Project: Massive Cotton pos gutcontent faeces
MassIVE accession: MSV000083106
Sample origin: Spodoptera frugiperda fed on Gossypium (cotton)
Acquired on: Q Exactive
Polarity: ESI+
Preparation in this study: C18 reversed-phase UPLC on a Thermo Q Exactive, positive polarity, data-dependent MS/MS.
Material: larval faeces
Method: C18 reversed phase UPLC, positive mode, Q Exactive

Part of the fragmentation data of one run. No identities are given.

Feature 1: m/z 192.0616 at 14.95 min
15-100%:
96.9957, 110.0090, 128.0195, 151.0354
0-15%:
68.9434, 72.0450, 78.9853, 82.0143, 100.0249, 118.9842, 123.9646, 127.9892, 146.0300, 150.0219, 168.9982, 169.0346

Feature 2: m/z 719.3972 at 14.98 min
15-100%:
347.0949, 349.1110, 719.3975
0-15%:
118.9386, 134.9776, 139.9499, 165.9690, 184.0728, 185.0765, 203.8320, 216.7620, 216.7722, 336.8023, 395.2922, 452.7360, 619.3458

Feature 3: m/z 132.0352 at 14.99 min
15-100%:
78.9996, 88.0048, 89.0026
0-15%:
79.9973, 91.0090, 97.0100, 98.0076, 100.0109, 100.0144, 111.0206, 112.0183, 115.9644, 117.9596, 118.9677

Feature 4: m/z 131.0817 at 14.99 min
15-100%:
78.9995, 88.0048, 115.9645
0-15%:
97.0101, 111.0207

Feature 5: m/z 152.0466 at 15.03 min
15-100%:
78.9995, 88.0048, 111.0206
0-15%:
69.9942, 91.0091, 97.0100, 100.0144, 115.9644, 133.9748, 138.9801

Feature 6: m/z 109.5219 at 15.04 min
15-100%:
77.9994, 87.0046
0-15%:
68.9941

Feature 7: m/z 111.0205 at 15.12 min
15-100%:
78.9995, 88.0048
0-15%:
70.0658, 77.9994, 97.0100

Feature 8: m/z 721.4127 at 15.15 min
15-100%:
184.0733, 347.0944, 349.1113, 721.4133
0-15%:
53.0453, 55.0824, 88.0680, 185.0766, 251.2001, 257.0507, 304.8697, 312.9948, 397.3058, 619.3463

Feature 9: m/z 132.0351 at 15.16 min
15-100%:
78.9996, 79.9973, 88.0048, 89.0025
0-15%:
97.0101, 98.0075, 100.0142, 111.0205, 112.0182, 115.9642, 116.9722, 117.9596

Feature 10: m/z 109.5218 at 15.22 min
15-100%:
77.9994, 87.0046
0-15%:
86.0069

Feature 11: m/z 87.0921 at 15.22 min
15-100%:
70.0658, 87.0922
0-15%:
59.0611, 67.0739

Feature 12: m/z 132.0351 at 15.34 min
15-100%:
78.9996, 79.9973, 88.0048, 89.0026, 97.0100, 115.9643
0-15%:
98.0077, 100.0144, 111.0206, 112.0182, 116.9722, 117.9597

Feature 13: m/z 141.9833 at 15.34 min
15-100%:
118.9676, 141.9834
0-15%:
59.9309, 100.9570, 124.9294

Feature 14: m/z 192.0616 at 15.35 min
15-100%:
72.0450, 96.9957, 110.0091, 128.0195, 146.0300, 151.0354
0-15%:
71.0609, 78.9854, 82.0144, 100.0249, 120.0117, 123.9647, 141.9592, 146.9803, 150.0219, 151.0978, 168.9986, 169.0349

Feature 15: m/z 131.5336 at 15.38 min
15-100%:
78.9995, 88.0048, 115.9643
0-15%:
96.9011, 97.0099, 111.0209, 116.9726, 120.0900

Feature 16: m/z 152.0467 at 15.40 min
15-100%:
78.9995, 88.0048, 97.0100, 111.0206
0-15%:
69.9942, 91.0092, 100.0144, 115.9643, 133.9748, 138.9801

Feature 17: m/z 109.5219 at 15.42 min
15-100%:
77.9994, 87.0046
0-15%:
68.9942

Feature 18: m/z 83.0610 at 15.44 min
15-100%:
56.0502, 83.0609
0-15%:
55.0549, 64.7135, 67.7436, 73.8161, 78.2274, 80.4658, 80.6312

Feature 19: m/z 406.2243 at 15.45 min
15-100%:
213.0420, 217.0369, 295.1203, 347.2256, 365.1986, 365.2365
0-15%:
145.0159, 181.0524, 189.0058, 195.0679, 199.0261, 209.0832, 227.0575, 231.0525, 241.0736, 281.1050, 363.1823, 406.2270

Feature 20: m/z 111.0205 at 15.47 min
15-100%:
78.9996, 88.0048
0-15%:
59.0831, 69.0453, 70.0658, 77.9994, 97.0100

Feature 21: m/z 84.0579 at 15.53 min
15-100%:
56.0502, 57.0535, 84.0561
0-15%:
58.9757, 66.9205

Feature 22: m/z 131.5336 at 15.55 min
15-100%:
78.9996, 88.0048, 115.9643
0-15%:
69.9945, 92.1057, 97.0101, 97.0592, 100.0145, 111.0206

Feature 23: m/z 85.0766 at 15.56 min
15-100%:
85.0766
0-15%:
58.0659, 68.0501

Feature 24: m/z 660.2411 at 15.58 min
15-100%:
513.1772, 525.2137, 601.2296
0-15%:
469.1871, 660.2403

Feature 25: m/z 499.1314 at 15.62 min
15-100%:
176.9692, 190.9849, 202.9846, 233.0319, 263.0058, 293.0527, 353.0740
0-15%:
134.9588, 148.9744, 188.9694, 200.9691, 214.9846, 218.9804, 236.9904, 251.0424, 275.0061, 323.0263, 334.0778

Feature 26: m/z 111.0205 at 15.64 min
15-100%:
70.0659, 78.9996, 88.0048
0-15%:
77.9994, 83.0497, 87.0046, 97.0099

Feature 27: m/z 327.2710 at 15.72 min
15-100%:
77.0059, 95.0164, 118.0322, 327.2712
0-15%:
69.0705, 81.0704, 83.0861, 95.0860, 97.1016, 147.0842, 249.2583, 309.2606

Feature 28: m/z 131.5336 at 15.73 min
15-100%:
78.9996, 88.0048
0-15%:
97.0097, 111.0203, 115.9644, 116.9722

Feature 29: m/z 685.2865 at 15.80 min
15-100%:
622.2383, 653.2605
0-15%:
59.9487, 104.0674, 111.9091, 118.9207, 139.0298, 165.1633, 184.1657, 203.1777, 210.1247, 489.1907, 498.2056, 517.2228, 528.2153, 547.2362, 572.2047, 623.2529

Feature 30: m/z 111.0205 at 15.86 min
15-100%:
78.9996, 88.0048
0-15%:
70.0657, 77.9993, 94.1016, 97.0102, 97.0478

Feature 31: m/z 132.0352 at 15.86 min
15-100%:
78.9995, 88.0048, 89.0025
0-15%:
79.9973, 91.0092, 97.0100, 98.0076, 100.0142, 111.0206, 112.0181, 115.9645, 116.9720, 117.9598

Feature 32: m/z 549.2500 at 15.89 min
15-100%:
476.2200, 521.2553, 549.2495
0-15%:
56.9698, 137.0361, 168.9841, 194.7923, 207.9765, 215.7513, 322.9688, 384.3851, 421.2390, 445.2335, 461.1968, 479.7946, 482.0588, 493.2609, 503.2441

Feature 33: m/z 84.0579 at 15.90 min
15-100%:
56.0502, 57.0535, 84.0560
0-15%:
50.9674, 58.9018

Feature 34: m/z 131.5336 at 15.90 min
15-100%:
78.9995, 88.0048, 115.9644
0-15%:
63.0816, 85.8935, 97.0099, 97.9129, 111.0205, 116.9722

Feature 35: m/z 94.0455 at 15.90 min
15-100%:
62.0245, 71.0297
0-15%:
82.0143

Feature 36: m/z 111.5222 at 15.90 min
15-100%:
70.0658, 78.9995, 88.0048, 89.0026
0-15%:
79.9972, 91.0064, 97.0101, 98.0076, 100.0113

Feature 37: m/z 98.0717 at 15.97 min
15-100%:
57.0454, 98.0717
0-15%:
71.0610, 81.0454

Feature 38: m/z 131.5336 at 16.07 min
15-100%:
78.9995, 88.0048, 115.9645
0-15%:
97.0100, 111.0206

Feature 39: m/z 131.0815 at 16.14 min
15-100%:
78.9996, 88.0048, 115.9644
0-15%:
97.0099, 111.0207

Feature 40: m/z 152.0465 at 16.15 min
15-100%:
78.9995, 88.0048, 111.0206
0-15%:
69.9941, 91.0092, 97.0100, 100.0144, 115.9643, 116.9722, 133.9748, 138.9801

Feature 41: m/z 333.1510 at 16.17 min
15-100%:
333.1511
0-15%:
83.8823, 97.0484, 166.8249, 218.1186, 291.8661, 329.1203, 331.1351

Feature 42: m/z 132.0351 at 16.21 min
15-100%:
78.9995, 88.0048, 89.0025
0-15%:
69.9944, 79.9973, 97.0101, 98.0077, 100.0144, 111.0206, 112.0182, 115.9644, 116.9720, 117.9598

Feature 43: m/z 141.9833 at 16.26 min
15-100%:
118.9676, 141.9832
0-15%:
59.9310, 100.0873, 100.9572

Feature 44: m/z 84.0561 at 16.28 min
15-100%:
56.0502, 57.0535, 84.0561
0-15%:
66.9170

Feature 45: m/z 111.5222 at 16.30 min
15-100%:
70.0658, 78.9995, 79.9973, 88.0048, 89.0026
0-15%:
69.0453, 71.0610, 85.0766, 91.0066, 97.0099, 98.0079

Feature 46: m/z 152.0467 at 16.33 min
15-100%:
78.9995, 88.0048, 111.0206
0-15%:
69.9941, 91.0090, 97.0100, 100.0143, 115.9643, 116.9721, 133.9747, 138.9801

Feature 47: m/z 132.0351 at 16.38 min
15-100%:
78.9996, 79.9972, 88.0048, 89.0025
0-15%:
97.0101, 98.0077, 100.0144, 111.0206, 112.0184, 115.9643, 116.9722

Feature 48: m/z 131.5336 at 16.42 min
15-100%:
78.9995, 88.0048, 115.9645
0-15%:
97.0101, 111.0204, 116.9722

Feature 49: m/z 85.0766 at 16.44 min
15-100%:
68.0502, 85.0766
0-15%:
56.0503, 58.0294, 58.0658

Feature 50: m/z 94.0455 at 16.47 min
15-100%:
62.0245, 71.0297
0-15%:
66.0565, 84.9002, 94.0455

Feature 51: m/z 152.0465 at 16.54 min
15-100%:
78.9995, 88.0048, 111.0205
0-15%:
69.9942, 91.0091, 97.0100, 100.0143, 115.9643, 133.9747, 138.9800

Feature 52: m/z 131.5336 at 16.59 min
15-100%:
78.9996, 88.0048, 115.9644
0-15%:
69.9943, 72.9781, 97.0102, 101.9663, 111.0206, 116.9723

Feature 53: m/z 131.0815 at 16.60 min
15-100%:
78.9995, 88.0048, 97.0099
0-15%:
82.0531, 85.0071, 99.0102, 111.0206, 115.9643, 116.9720

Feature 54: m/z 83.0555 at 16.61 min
15-100%:
56.0501, 57.0535
0-15%:
50.9110, 67.0297

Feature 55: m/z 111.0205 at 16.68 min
15-100%:
70.0657, 78.9995, 88.0048
0-15%:
68.0502, 68.0748, 87.0047, 97.0102

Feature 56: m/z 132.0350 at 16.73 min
15-100%:
78.9994, 88.0048, 89.0025, 97.0099, 111.0206
0-15%:
79.9972, 97.0444, 97.9291, 98.0077, 100.0143, 112.0183, 115.9646, 116.9720, 117.9598, 118.9680

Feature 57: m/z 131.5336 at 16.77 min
15-100%:
78.9995, 88.0048, 115.9642
0-15%:
91.0095, 97.0100, 111.0205, 116.9722

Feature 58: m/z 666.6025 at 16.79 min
15-100%:
137.0087, 153.0035, 155.0191, 171.0139, 391.3054, 643.5872
0-15%:
121.0143, 178.0349, 194.0301, 389.2891, 414.3219

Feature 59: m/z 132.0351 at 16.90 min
15-100%:
88.0048, 89.0025, 111.0207, 112.0184
0-15%:
69.9944, 78.9995, 79.9972, 82.0532, 97.0099, 98.0077, 100.0143, 115.9645, 116.9723, 117.9598

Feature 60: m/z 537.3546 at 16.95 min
15-100%:
459.3226, 477.3339, 537.3543
0-15%:
282.2786, 447.3219

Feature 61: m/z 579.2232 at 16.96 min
15-100%:
517.2230, 535.2709, 579.2198
0-15%:
434.2104, 447.2174, 461.2335, 489.2647, 533.2549

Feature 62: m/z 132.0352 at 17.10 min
15-100%:
78.9996, 88.0048, 89.0025, 115.9644
0-15%:
79.9973, 91.0091, 97.0101, 98.0076, 100.0145, 111.0206, 111.0489, 112.0183, 116.9720, 117.9598, 118.9674, 126.9815

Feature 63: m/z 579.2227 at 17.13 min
15-100%:
503.2427, 517.2231, 533.2557, 535.2322, 535.2703, 579.2224
0-15%:
409.8838, 434.2110, 447.2173, 460.2248, 461.2322, 463.2482, 489.2291, 489.2648, 491.2068, 507.2391, 533.2166, 551.2279

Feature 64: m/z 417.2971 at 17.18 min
15-100%:
417.2971
0-15%:
69.0458, 76.9749, 86.0970, 165.9622, 216.0032, 272.0223, 296.3192, 301.2132, 333.1510, 335.1672

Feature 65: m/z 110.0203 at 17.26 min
15-100%:
77.9994, 87.0046
0-15%:
68.0501, 68.9941, 69.0453, 72.9377

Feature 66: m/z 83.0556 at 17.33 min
15-100%:
56.0502, 57.0535
0-15%:
67.0297

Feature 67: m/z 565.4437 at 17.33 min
15-100%:
420.2311, 492.2144, 493.2596, 503.2441, 521.2548, 537.2496, 565.4435
0-15%:
293.2081, 295.2244, 421.2381, 452.2197, 475.2482, 477.1917, 477.2646, 488.2195, 505.2238, 519.2335, 547.2334

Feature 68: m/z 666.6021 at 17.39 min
15-100%:
137.0086, 153.0034, 155.0190, 171.0139, 391.3060, 643.5868
0-15%:
121.0139, 143.0968, 194.0297, 249.1534, 392.2805, 414.3209, 625.5737

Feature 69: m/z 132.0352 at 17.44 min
15-100%:
88.0048, 89.0025, 97.0100, 111.0207
0-15%:
78.9996, 79.9973, 82.0529, 83.0483, 98.0078, 100.0143, 112.0183, 115.9642, 116.9723, 117.9597

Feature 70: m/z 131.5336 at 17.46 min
15-100%:
78.9996, 88.0048, 115.9643
0-15%:
85.0762, 97.0099, 100.0143, 111.0206, 116.9723

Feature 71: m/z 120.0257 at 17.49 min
15-100%:
70.8774, 79.0297, 93.0451

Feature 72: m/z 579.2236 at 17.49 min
15-100%:
517.2231, 533.2549, 535.2708, 579.2228
0-15%:
447.2180, 460.2251, 461.2338, 489.2653, 506.2321

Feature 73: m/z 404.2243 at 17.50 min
15-100%:
363.1980, 404.2244
0-15%:
123.1170, 361.1824, 381.2086

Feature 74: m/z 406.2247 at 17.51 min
15-100%:
213.0420, 217.0367, 295.1201, 365.1986
0-15%:
145.0160, 171.0314, 179.0367, 181.0520, 189.0058, 193.0522, 199.0263, 209.0834, 227.0578, 231.0525, 267.0890, 281.1048, 363.1832, 406.2238
